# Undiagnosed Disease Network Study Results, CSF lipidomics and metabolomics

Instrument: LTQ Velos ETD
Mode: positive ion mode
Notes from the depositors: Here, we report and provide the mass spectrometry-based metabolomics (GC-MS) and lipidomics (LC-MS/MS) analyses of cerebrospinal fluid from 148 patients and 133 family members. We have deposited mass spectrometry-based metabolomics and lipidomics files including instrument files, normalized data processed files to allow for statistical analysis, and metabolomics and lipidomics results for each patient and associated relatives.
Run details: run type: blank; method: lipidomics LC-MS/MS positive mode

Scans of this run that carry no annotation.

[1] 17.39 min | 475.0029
99.097;0.29 141.121;0.52 169.167;0.25 289.133;0.52 303.178;0.30 307.192;0.34 317.224;0.29 321.232;0.25 458.955;1.00 460.030;0.41

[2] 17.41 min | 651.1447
147.066;0.35 149.045;0.62 221.084;1.00 225.043;0.21 239.095;0.21 281.051;0.20 341.018;0.36 355.070;0.25 400.985;0.62 475.003;0.28

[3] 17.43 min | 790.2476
280.979;0.22 355.034;0.17 371.009;0.22 429.002;0.26 445.006;0.20 503.016;0.73 519.100;0.17 740.443;0.22 741.158;1.00 755.231;0.17

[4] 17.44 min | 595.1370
147.066;0.17 149.045;0.37 163.061;0.23 221.085;0.12 237.079;0.08 400.985;0.38 401.985;0.52 402.983;1.00 420.001;0.11 420.994;0.21

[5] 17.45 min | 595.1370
400.934;0.20 401.969;0.15 402.914;0.32 474.929;0.34 489.036;0.21 490.043;0.54 490.999;1.00 491.993;0.19 562.995;0.65 579.080;0.34

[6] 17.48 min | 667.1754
582.053;0.36 582.947;0.46 606.989;0.52 609.210;0.91 631.342;0.61 648.814;0.61 649.541;1.00 650.401;0.50 651.179;0.83 659.225;0.55

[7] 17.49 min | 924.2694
149.045;0.13 223.063;0.13 266.999;0.22 281.051;0.34 285.010;0.26 299.062;0.16 341.018;0.51 355.070;1.00 359.029;0.25 429.088;0.12

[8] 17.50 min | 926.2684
149.044;0.16 266.999;0.32 281.051;0.37 285.009;0.26 341.018;0.54 343.015;0.26 355.070;1.00 356.070;0.40 357.067;0.54 359.028;0.24

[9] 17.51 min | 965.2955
445.367;0.29 483.069;0.25 711.681;0.30 741.299;0.81 905.306;0.28 907.080;0.55 926.018;0.48 947.083;0.45 947.819;1.00 948.925;0.67

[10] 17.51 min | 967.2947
430.149;0.31 449.097;0.31 878.833;0.41 881.791;0.49 882.459;0.34 886.086;0.32 907.247;0.30 931.258;1.00 948.722;0.19 949.690;0.27

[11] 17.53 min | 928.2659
355.113;0.10 357.121;0.16 429.099;0.11 430.079;0.15 431.084;0.27 432.097;0.12 433.116;0.11 447.118;0.10 891.629;0.10 893.120;1.00

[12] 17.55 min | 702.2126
503.430;0.31 595.065;0.56 617.206;0.14 642.342;0.22 666.404;0.14 667.112;0.28 683.539;0.16 684.697;0.36 685.620;1.00 692.115;0.25

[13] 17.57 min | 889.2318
267.087;0.05 281.105;0.09 341.062;0.19 355.082;0.38 428.113;0.06 429.115;1.00 503.094;0.08 577.069;0.06 746.644;0.07 873.239;0.05

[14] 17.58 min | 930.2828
895.180;1.00

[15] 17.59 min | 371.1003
149.045;0.09 266.999;0.87 268.978;0.05 281.051;0.14 285.010;0.98 299.062;0.07 339.039;0.04 355.070;1.00

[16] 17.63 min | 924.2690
149.045;0.13 223.064;0.12 266.999;0.22 281.051;0.34 285.009;0.27 299.062;0.16 341.018;0.50 355.070;1.00 359.028;0.24 429.089;0.11

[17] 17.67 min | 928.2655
356.057;0.11 357.034;0.15 373.112;0.08 429.092;0.09 430.061;0.12 431.000;0.28 431.974;0.14 433.021;0.08 891.948;0.09 893.105;1.00

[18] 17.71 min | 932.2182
931.258;1.00 932.140;0.50

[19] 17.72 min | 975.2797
830.943;0.32 889.493;0.40 890.281;0.92 912.610;0.35 915.319;0.69 917.385;0.55 939.582;0.82 950.555;0.53 956.745;1.00 957.806;0.33

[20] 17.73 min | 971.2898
428.936;1.00 655.117;0.58 749.609;0.39 880.993;0.47 886.110;0.92 886.918;0.62 913.388;0.37 936.276;0.96 938.208;0.53 953.971;0.73

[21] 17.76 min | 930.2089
930.275;1.00

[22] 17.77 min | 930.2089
431.133;0.29 433.078;0.24 895.164;1.00

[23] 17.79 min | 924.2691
149.045;0.10 223.063;0.11 266.998;0.21 281.051;0.31 285.010;0.22 299.062;0.19 341.017;0.43 355.070;1.00 359.029;0.19 429.089;0.10

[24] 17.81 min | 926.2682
355.007;0.29 356.063;0.12 357.066;0.18 371.016;0.15 429.091;0.31 430.081;0.17 431.009;0.33 445.105;0.12 890.581;0.44 891.292;1.00

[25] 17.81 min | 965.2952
519.229;0.75 645.515;0.54 743.379;0.45 822.537;0.41 879.418;0.50 880.130;1.00 881.043;0.47 907.407;0.42 929.718;0.57 946.818;0.85

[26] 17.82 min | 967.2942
402.927;0.23 601.044;0.24 815.148;0.34 877.011;0.27 879.076;1.00 907.452;0.43 909.860;0.39 924.085;0.29 931.126;0.39 959.160;0.68

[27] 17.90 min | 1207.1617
654.313;0.25 914.887;0.30 967.006;0.26 1075.386;0.30 1122.207;1.00 1133.468;0.27 1148.640;0.43 1162.826;0.94 1171.723;0.24 1180.814;0.35

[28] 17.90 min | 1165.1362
1026.961;0.28 1042.977;0.39 1058.109;0.08 1059.061;0.70 1101.017;0.32 1114.955;1.00 1117.019;0.14 1130.332;0.11 1130.990;0.76 1148.975;0.36

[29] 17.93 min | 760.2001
223.064;0.42 225.043;0.13 266.999;0.17 281.051;0.50 285.010;0.21 299.062;0.23 341.018;0.20 355.070;1.00 359.029;0.09 429.089;0.12

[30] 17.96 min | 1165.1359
1026.075;0.26 1042.089;0.29 1057.499;0.15 1058.143;0.45 1100.132;0.33 1114.057;1.00 1116.159;0.10 1128.912;0.07 1130.147;0.90 1148.137;0.25

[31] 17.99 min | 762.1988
223.064;0.67 225.046;0.22 281.051;0.70 282.052;0.23 283.048;0.34 285.010;0.23 299.061;0.34 355.070;1.00 356.070;0.54 357.067;0.87

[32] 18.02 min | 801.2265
638.995;0.49 711.334;0.30 713.151;0.48 715.958;0.96 741.326;0.57 742.721;0.81 743.343;0.57 765.179;0.68 775.270;0.33 785.178;1.00

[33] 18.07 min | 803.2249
357.131;0.58 401.069;0.34 699.034;0.38 713.064;0.44 714.972;0.44 718.202;0.35 745.076;0.82 761.155;0.40 768.221;0.68 785.198;1.00

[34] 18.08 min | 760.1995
223.064;0.44 225.043;0.14 266.999;0.18 281.051;0.53 285.010;0.19 299.062;0.26 341.018;0.17 355.070;1.00 359.028;0.08 429.088;0.12

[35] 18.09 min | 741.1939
147.066;0.42 149.045;0.84 221.084;1.00 225.043;0.30 239.095;0.23 281.051;0.28 341.018;0.30 400.984;0.20 460.951;0.49 475.003;0.20

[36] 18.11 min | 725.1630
147.066;0.33 149.045;0.67 207.032;0.17 221.084;1.00 225.043;0.28 239.095;0.20 281.051;0.23 341.017;0.32 460.951;0.46 475.003;0.25

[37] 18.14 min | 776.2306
356.192;0.59 357.148;0.63 358.128;0.32 368.198;0.38 371.101;0.83 372.098;0.45 373.101;1.00 375.138;0.33 758.952;0.41 759.753;0.45

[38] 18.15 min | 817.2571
371.202;0.53 594.834;0.40 623.034;0.40 624.372;0.42 697.094;0.46 713.102;0.75 732.154;0.75 757.367;0.89 798.629;0.68 799.482;1.00

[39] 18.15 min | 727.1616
147.065;0.44 149.045;0.88 221.084;1.00 222.085;0.28 223.081;0.28 225.043;0.26 239.095;0.21 281.050;0.29 462.949;0.42 477.001;0.21

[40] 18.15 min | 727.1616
221.059;0.31 223.178;0.12 431.189;0.09 505.162;0.10 563.205;0.15 564.088;0.18 565.055;0.77 637.219;0.08 638.279;0.19 639.187;1.00

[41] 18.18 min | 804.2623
281.094;0.15 355.154;0.15 371.166;0.13 429.073;0.30 445.174;0.17 503.102;0.74 519.263;0.09 725.050;0.04 739.812;0.06 741.105;1.00

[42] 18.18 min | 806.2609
281.143;0.10 355.040;0.08 371.096;0.08 429.078;0.15 430.092;0.07 431.060;0.18 503.192;0.15 504.148;0.12 505.074;0.46 743.017;1.00

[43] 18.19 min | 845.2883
683.021;0.40 743.235;0.08 757.073;1.00 760.184;0.23 785.257;0.11 786.030;0.08 797.730;0.15 806.154;0.10 821.626;0.07 826.565;0.07

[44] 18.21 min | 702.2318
223.064;0.29 266.999;0.19 281.051;0.45 283.049;0.23 285.010;0.26 341.017;0.26 343.015;0.29 355.070;0.90 356.070;0.50 357.068;1.00

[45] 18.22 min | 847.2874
223.130;0.37 625.114;0.33 685.069;0.55 729.172;0.37 757.045;0.81 759.047;1.00 789.281;0.56 811.098;0.46 828.235;0.42 829.377;0.55

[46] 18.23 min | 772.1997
207.032;0.13 223.063;0.58 225.043;0.22 266.999;0.26 281.051;0.67 285.009;0.29 299.062;0.31 341.017;0.20 355.070;1.00 359.028;0.10

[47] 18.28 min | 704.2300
357.104;0.44 372.146;0.36 373.103;0.97 374.072;0.52 375.090;0.69 446.151;0.35 447.125;1.00 448.118;0.62 449.090;0.90 523.114;0.31

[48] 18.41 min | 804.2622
503.122;0.32 715.951;0.39 716.860;0.34 719.057;1.00 741.219;0.69 744.195;0.35 746.071;0.29 769.267;0.26 786.277;0.29 787.518;0.29

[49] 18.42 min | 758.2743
149.045;0.13 223.064;0.16 266.999;0.18 281.051;0.30 285.010;0.20 299.061;0.13 341.018;0.66 355.070;1.00 359.028;0.33 429.088;0.21

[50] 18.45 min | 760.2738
281.051;0.38 285.009;0.25 341.017;0.74 342.018;0.38 343.015;0.73 355.070;0.95 356.070;0.58 357.067;1.00 359.028;0.32 361.025;0.38

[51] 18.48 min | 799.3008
516.340;0.40 636.932;0.53 657.122;0.39 714.219;1.00 723.016;0.52 739.493;0.67 740.996;0.75 763.253;0.38 766.606;0.38 780.838;0.66

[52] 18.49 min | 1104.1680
951.040;0.11 965.049;0.28 981.191;0.09 1039.231;0.13 1051.814;0.06 1053.066;0.61 1068.400;0.19 1069.175;1.00 1087.267;0.07 1088.052;0.07

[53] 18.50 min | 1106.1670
833.166;0.04 965.867;0.03 967.173;0.33 981.241;0.05 983.080;0.08 999.104;0.13 1054.593;0.10 1055.205;0.45 1071.093;1.00 1088.775;0.04

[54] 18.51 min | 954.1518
147.066;0.27 149.045;0.54 221.084;0.22 400.985;0.31 460.952;0.35 534.970;0.32 594.937;0.51 654.904;0.42 728.923;1.00 742.974;0.22

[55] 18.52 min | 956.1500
147.066;0.29 149.045;0.58 221.084;0.21 400.984;0.18 536.968;0.19 596.936;0.37 656.903;0.37 729.923;0.23 730.922;1.00 744.972;0.20

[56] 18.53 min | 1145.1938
633.265;0.58 985.792;0.65 997.823;0.48 1061.217;1.00 1064.401;0.57 1087.922;0.76 1100.158;0.46 1102.243;0.70 1116.545;0.49 1128.388;0.42

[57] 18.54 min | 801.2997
369.100;0.27 390.250;0.28 669.865;0.32 715.980;1.00 716.817;0.39 743.241;0.35 757.220;0.31 765.878;0.35 775.070;0.28 785.041;0.47

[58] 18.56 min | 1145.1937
883.267;0.27 1027.366;0.43 1044.230;0.37 1060.201;1.00 1082.302;0.38 1086.898;0.47 1101.232;0.30 1109.611;0.27 1119.478;0.30 1127.260;0.86

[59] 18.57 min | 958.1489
147.065;0.36 149.045;0.71 536.968;0.28 596.934;0.32 598.931;0.29 658.898;0.38 730.922;0.32 731.921;0.40 732.918;1.00 746.968;0.33

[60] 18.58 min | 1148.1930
596.949;0.26 827.609;0.32 1012.153;0.40 1032.046;0.28 1062.446;0.28 1063.527;1.00 1086.585;0.29 1088.892;0.28 1090.573;0.39 1131.881;0.56

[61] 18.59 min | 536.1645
147.066;0.18 149.045;0.36 221.085;0.12 223.064;0.10 281.051;1.00 299.062;0.47 326.966;0.13 341.018;0.16 344.977;0.12 415.037;0.46

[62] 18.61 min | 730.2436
237.055;0.13 311.068;0.02 680.521;0.10 681.161;1.00

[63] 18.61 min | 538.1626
147.066;0.32 149.045;0.64 281.051;0.90 282.052;0.47 283.048;1.00 299.061;0.44 300.062;0.21 301.059;0.48 343.015;0.22 417.035;0.82

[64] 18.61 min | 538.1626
281.068;0.11 282.056;0.07 283.034;0.13 300.994;0.03 504.290;0.08 505.085;0.44 519.627;0.03 520.479;0.28 521.107;1.00 521.739;0.04

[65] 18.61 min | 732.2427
163.061;0.04 237.079;1.00 238.080;0.30 239.076;0.35 311.099;0.05 312.099;0.02 313.095;0.03

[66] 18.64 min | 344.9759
181.036;0.26 261.253;0.40 262.975;0.21 285.143;0.36 304.068;0.20 306.910;0.22 327.372;0.86 328.172;1.00 328.995;0.20 330.659;0.30

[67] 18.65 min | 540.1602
149.045;0.45 151.042;0.30 281.051;0.27 282.051;0.27 283.048;1.00 284.049;0.32 285.045;0.39 301.059;0.49 418.034;0.21 419.033;0.60

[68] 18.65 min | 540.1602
281.138;0.03 282.085;0.03 283.017;0.10 284.036;0.04 285.050;0.05 506.067;0.05 507.064;0.39 522.275;0.14 523.117;1.00

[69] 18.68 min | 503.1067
147.066;0.42 149.045;0.81 221.084;0.28 281.051;1.00 299.062;0.46 326.966;0.35 341.018;0.26 344.977;0.31 359.029;0.12 415.037;0.50

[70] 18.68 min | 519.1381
147.066;0.24 149.045;0.44 221.084;0.13 223.063;0.06 281.051;1.00 299.062;0.44 326.966;0.23 341.018;0.14 344.976;0.19 415.037;0.20

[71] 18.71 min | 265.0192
148.148;0.49 148.937;0.35 206.195;0.50 208.870;0.13 219.251;0.21 247.258;1.00 249.099;0.40 249.946;0.33 251.129;0.60 255.001;0.86

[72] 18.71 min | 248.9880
132.078;0.46 183.974;0.19 189.003;0.32 205.236;0.29 208.099;1.00 219.026;0.29 221.006;0.46 226.200;0.30 239.007;0.97 241.015;0.28

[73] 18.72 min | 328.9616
312.942;0.01 313.938;0.01 328.963;1.00

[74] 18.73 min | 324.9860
309.963;0.01 324.986;1.00

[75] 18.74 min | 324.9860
212.181;0.27 233.293;0.27 249.265;0.25 250.181;0.24 251.007;0.32 263.283;0.41 265.076;0.68 279.260;0.94 282.985;1.00 315.066;0.71

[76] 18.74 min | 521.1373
281.088;0.19 282.003;0.09 282.995;0.26 299.018;0.06 301.083;0.05 504.014;0.05 505.035;1.00

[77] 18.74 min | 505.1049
147.066;0.48 149.045;1.00 151.041;0.25 281.051;0.60 283.048;0.68 299.062;0.28 301.059;0.33 328.963;0.33 346.974;0.29 417.035;0.61

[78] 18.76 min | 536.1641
147.066;0.19 149.045;0.36 221.085;0.13 223.064;0.09 281.051;1.00 299.062;0.46 326.966;0.14 341.018;0.16 344.977;0.11 415.037;0.44

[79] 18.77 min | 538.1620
147.066;0.32 149.045;0.61 281.051;0.87 282.051;0.43 283.048;1.00 299.062;0.42 300.062;0.19 301.059;0.45 343.015;0.22 417.035;0.78

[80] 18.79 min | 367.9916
106.105;0.73 135.135;0.34 144.081;0.48 283.078;1.00 309.757;0.46 310.996;0.49 332.105;0.40 338.125;0.52 349.274;0.70 350.232;0.91

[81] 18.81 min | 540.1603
149.045;0.46 151.041;0.30 281.051;0.29 282.052;0.28 283.048;1.00 284.048;0.33 285.045;0.39 301.059;0.47 417.035;0.23 419.032;0.61

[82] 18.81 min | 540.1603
281.049;0.02 282.000;0.03 283.036;0.12 284.045;0.04 285.010;0.06 301.139;0.03 506.099;0.02 507.085;0.38 522.540;0.09 523.156;1.00

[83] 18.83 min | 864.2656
149.045;0.11 223.064;0.13 237.079;0.62 266.999;0.20 281.051;0.39 285.010;0.26 299.062;0.18 341.018;0.41 355.070;1.00 359.029;0.20

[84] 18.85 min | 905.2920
355.171;0.22 608.979;0.30 683.122;0.26 785.392;0.22 817.041;1.00 819.918;0.18 845.595;0.14 860.692;0.16 887.846;0.52 888.794;0.29

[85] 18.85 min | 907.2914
429.145;0.19 610.055;0.33 684.044;0.34 684.960;0.29 737.300;0.18 745.073;0.28 818.961;1.00 822.151;0.19 871.123;0.24 872.471;0.19

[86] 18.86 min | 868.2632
237.080;0.67 238.076;0.33 239.077;0.40 343.013;0.44 344.012;0.24 355.069;0.61 356.068;0.44 357.068;1.00 358.066;0.25 684.934;0.24

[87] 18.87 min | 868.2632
355.036;0.16 356.117;0.18 357.056;0.34 358.063;0.11 373.111;0.09 447.092;0.09 505.105;0.09 818.329;0.22 819.186;1.00 833.253;0.19

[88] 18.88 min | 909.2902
343.211;0.19 432.061;0.31 518.947;0.30 686.553;0.37 687.209;0.18 821.041;0.43 831.240;0.25 890.709;0.26 891.658;0.61 909.289;1.00

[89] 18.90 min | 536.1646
147.066;0.19 149.045;0.36 221.085;0.13 223.064;0.08 281.051;1.00 299.062;0.46 326.966;0.14 341.018;0.15 344.977;0.12 415.037;0.44

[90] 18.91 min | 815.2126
281.026;0.20 355.105;0.88 503.165;0.43 611.311;0.19 730.101;0.98 730.837;0.19 755.181;0.42 757.263;0.38 796.953;1.00 797.726;0.80

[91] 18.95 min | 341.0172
110.921;0.02 179.085;0.02 281.327;0.02 299.233;0.03 323.262;0.07 324.982;1.00 326.110;0.46 326.998;0.06

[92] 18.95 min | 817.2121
268.035;0.34 356.219;0.30 357.137;0.32 595.048;0.77 728.994;0.87 730.051;0.36 757.024;0.35 757.659;0.41 794.664;0.29 799.551;1.00

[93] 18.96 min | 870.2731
357.054;0.25 358.096;0.21 359.127;0.21 507.199;0.11 820.382;0.26 821.230;1.00 835.176;0.22

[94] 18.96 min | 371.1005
149.045;0.08 167.056;0.02 266.999;0.91 268.979;0.03 281.051;0.15 285.010;1.00 299.062;0.08 339.040;0.03 355.070;0.54

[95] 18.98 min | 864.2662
149.045;0.12 237.079;0.56 266.998;0.25 281.050;0.30 285.010;0.19 299.062;0.13 341.017;0.49 355.070;1.00 359.028;0.18 429.088;0.11

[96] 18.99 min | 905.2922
462.213;0.09 535.090;0.09 565.267;0.14 648.457;0.13 743.135;0.53 800.841;0.10 817.032;1.00 818.435;0.10 844.358;0.13 887.848;0.14

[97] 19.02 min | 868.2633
355.014;0.15 356.093;0.19 357.004;0.38 357.971;0.12 505.160;0.14 578.821;0.11 581.168;0.13 818.237;0.35 819.118;1.00 833.286;0.23

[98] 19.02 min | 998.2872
149.045;0.14 223.064;0.10 266.999;0.29 281.051;0.43 285.010;0.32 299.062;0.19 341.018;0.59 355.070;1.00 359.028;0.27 429.089;0.13

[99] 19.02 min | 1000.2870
266.999;0.33 281.051;0.54 285.010;0.40 341.017;0.69 342.018;0.28 343.016;0.27 355.070;1.00 356.070;0.44 357.068;0.44 359.028;0.33

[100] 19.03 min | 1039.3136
564.038;0.40 581.447;0.45 707.206;0.39 877.365;0.48 941.181;1.00 951.187;0.64 995.337;0.44 1003.677;0.65 1020.913;0.60 1021.678;0.71

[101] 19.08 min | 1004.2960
357.085;0.16 431.178;0.20 433.134;0.17 505.109;0.17 506.154;0.19 507.130;0.16 968.435;0.46 969.235;1.00

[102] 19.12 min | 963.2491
280.997;0.70 299.095;0.18 325.071;0.08 340.968;0.33 355.030;0.31 429.007;1.00 503.026;0.78 929.742;0.09 945.835;0.26 946.944;0.31

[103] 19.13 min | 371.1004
149.045;0.09 266.999;0.88 268.979;0.04 281.051;0.15 285.009;1.00 299.062;0.07 339.039;0.04 355.070;0.49

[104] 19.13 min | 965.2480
281.081;0.28 355.078;0.25 429.197;0.47 430.188;0.27 503.144;0.26 505.176;0.24 743.042;0.36 803.954;0.25 877.055;1.00 878.079;0.42

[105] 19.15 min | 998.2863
149.045;0.16 223.063;0.12 225.043;0.10 266.999;0.23 281.051;0.42 285.010;0.30 299.062;0.20 341.018;0.58 355.070;1.00 359.028;0.28

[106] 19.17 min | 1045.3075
601.110;0.03 771.191;0.03 906.032;0.06 938.333;0.05 992.946;0.24 994.101;1.00 1010.115;0.13 1026.779;0.04 1029.045;0.07 1029.895;0.04

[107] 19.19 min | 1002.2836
149.044;0.36 281.050;0.62 282.050;0.35 283.047;0.39 341.016;0.43 342.017;0.36 343.015;0.61 355.070;0.84 356.072;0.50 357.068;1.00

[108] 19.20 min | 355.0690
267.003;1.00 268.957;0.07 284.963;0.24 339.078;0.08

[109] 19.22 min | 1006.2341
1005.348;1.00 1006.169;0.63

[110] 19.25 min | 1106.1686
585.278;0.21 974.578;0.27 983.143;0.23 1021.355;1.00 1031.864;0.23 1036.840;0.20 1046.380;0.25 1070.265;0.21 1071.160;0.93 1076.501;0.16

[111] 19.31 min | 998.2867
149.045;0.20 225.043;0.10 266.999;0.27 281.051;0.40 285.009;0.27 299.061;0.20 341.017;0.53 355.070;1.00 359.028;0.25 429.091;0.16

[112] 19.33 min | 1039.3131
921.794;0.39 951.227;0.30 953.658;0.55 954.887;0.99 980.861;0.69 981.943;1.00 995.425;0.34 1002.587;0.51 1020.379;0.36 1021.592;0.49

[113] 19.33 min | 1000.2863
281.021;0.11 355.161;0.22 371.164;0.11 429.188;0.23 430.093;0.15 431.066;0.20 503.187;0.25 504.164;0.15 505.111;0.25 965.173;1.00

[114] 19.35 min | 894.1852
147.066;0.32 149.045;0.65 221.084;0.37 281.051;0.23 400.985;0.17 460.952;0.29 534.970;0.48 594.936;0.64 608.990;0.11 668.956;1.00

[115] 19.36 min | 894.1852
757.014;0.09 771.125;0.02 845.056;0.36 859.046;1.00 860.436;0.02 861.082;0.13 877.049;0.55

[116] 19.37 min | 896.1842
147.066;0.34 149.045;0.75 221.084;0.33 535.968;0.16 536.968;0.34 594.937;0.17 595.937;0.18 596.935;0.59 669.952;0.22 670.953;1.00

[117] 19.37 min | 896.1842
759.053;0.09 773.180;0.02 846.458;0.04 847.114;0.38 860.536;0.14 861.186;1.00 863.053;0.16 877.586;0.02 879.043;0.67

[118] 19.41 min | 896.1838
760.088;0.02 761.084;0.06 848.117;0.04 849.061;0.30 863.071;1.00 864.292;0.03 865.121;0.12 880.016;0.03 881.101;0.49
